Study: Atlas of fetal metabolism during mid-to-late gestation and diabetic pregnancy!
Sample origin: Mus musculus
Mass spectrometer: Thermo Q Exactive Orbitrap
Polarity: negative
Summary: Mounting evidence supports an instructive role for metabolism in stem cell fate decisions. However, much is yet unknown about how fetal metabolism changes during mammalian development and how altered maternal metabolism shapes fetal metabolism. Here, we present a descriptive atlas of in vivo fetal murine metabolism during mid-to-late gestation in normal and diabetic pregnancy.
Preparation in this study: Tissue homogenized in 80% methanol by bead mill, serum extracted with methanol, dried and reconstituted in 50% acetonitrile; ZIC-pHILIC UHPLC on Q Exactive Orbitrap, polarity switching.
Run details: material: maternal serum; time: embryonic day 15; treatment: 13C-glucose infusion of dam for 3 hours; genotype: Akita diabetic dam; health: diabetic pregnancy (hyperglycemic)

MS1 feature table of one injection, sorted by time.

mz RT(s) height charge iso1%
368.0461 402 1.3e5 - -
288.9077 402 1.0e5 - -
110.9741 402 9.8e4 - -
239.0024 402 9.4e4 - -
217.0122 402 8.8e4 - -
448.1299 402 8.8e4 - -
314.9039 402 8.0e4 - -
187.0365 402 8.0e4 - -
297.0723 402 7.7e4 - -
329.9209 402 7.6e4 - -
282.1180 402 7.4e4 - -
364.0326 402 7.3e4 - -
196.8322 402 6.6e4 - -
188.0915 402 6.0e4 - -
154.8791 402 5.5e4 - -
160.0234 402 5.2e4 - -
174.8273 402 4.4e4 - -
220.0567 405 4.7e5 - -
360.0284 405 4.3e5 1 32
160.0598 405 4.3e5 1 12
96.9781 405 4.0e5 - -
250.0919 405 3.6e5 - -
316.0788 405 3.5e5 1 23
158.0320 405 3.1e5 - -
97.0026 405 2.5e5 - -
285.1192 405 2.3e5 - -
247.0923 405 2.0e5 - -
189.0866 405 2.0e5 - -
351.0558 405 2.0e5 - -
173.0074 405 1.8e5 - -
222.0638 405 1.7e5 - -
152.8820 405 1.7e5 - -
168.8345 405 1.6e5 - -
162.0666 405 1.5e5 - -
96.9711 405 1.5e5 - -
304.0149 405 1.5e5 - -
150.8849 405 1.5e5 - -
313.0552 405 1.4e5 - -
167.0756 405 1.3e5 - -
253.1022 405 1.3e5 - -
282.0322 405 1.3e5 - -
172.8283 405 1.3e5 - -
256.1123 405 1.2e5 - -
252.9401 405 1.2e5 - -
98.9541 405 1.2e5 - -
361.0053 405 1.2e5 - -
251.0951 405 1.2e5 - -
140.0084 405 1.2e5 - -
318.0084 405 1.2e5 - -
273.1000 405 1.2e5 - -
198.9527 405 1.1e5 - -
252.0985 405 1.1e5 - -
214.0476 405 1.0e5 - -
650.1353 405 1.0e5 - -
236.0763 405 8.6e4 - -
362.9542 405 7.2e4 - -
310.9263 405 6.6e4 - -
332.0158 405 6.2e4 - -
120.0108 405 5.9e4 - -
365.0359 405 5.8e4 - -
274.0502 405 5.1e4 - -
135.0454 405 4.7e4 - -
319.0048 408 5.4e5 1 25
96.9576 408 4.1e5 - -
344.0733 408 4.0e5 - -
96.9793 408 3.0e5 - -
275.0528 408 2.8e5 1 24
170.8316 408 2.6e5 - -
96.9931 408 2.5e5 - -
218.9394 408 2.4e5 - -
156.9828 408 1.7e5 - -
118.0630 408 1.7e5 - -
176.0079 408 1.7e5 - -
96.9651 408 1.7e5 - -
220.9361 408 1.5e5 - -
98.9549 408 1.4e5 - -
257.0532 408 1.4e5 - -
325.0249 408 1.2e5 - -
72.9415 408 1.2e5 - -
338.0608 408 1.2e5 - -
98.9392 408 1.1e5 - -
348.0857 408 9.8e4 - -
118.0826 408 9.7e4 - -
96.9550 408 8.6e4 - -
353.0528 408 8.5e4 - -
96.9808 408 8.5e4 - -
98.9914 408 8.4e4 - -
233.0767 408 8.1e4 - -
289.0487 408 5.8e4 - -
306.0986 410 3.2e5 - -
263.9977 410 2.7e5 - -
133.0504 410 2.2e5 - -
147.0394 410 2.0e5 - -
209.0287 410 1.7e5 - -
72.0075 410 1.4e5 - -
157.0123 410 1.3e5 - -
369.1193 410 1.3e5 - -
185.0108 410 1.2e5 - -
226.9949 410 1.2e5 - -
102.0180 410 7.7e4 - -
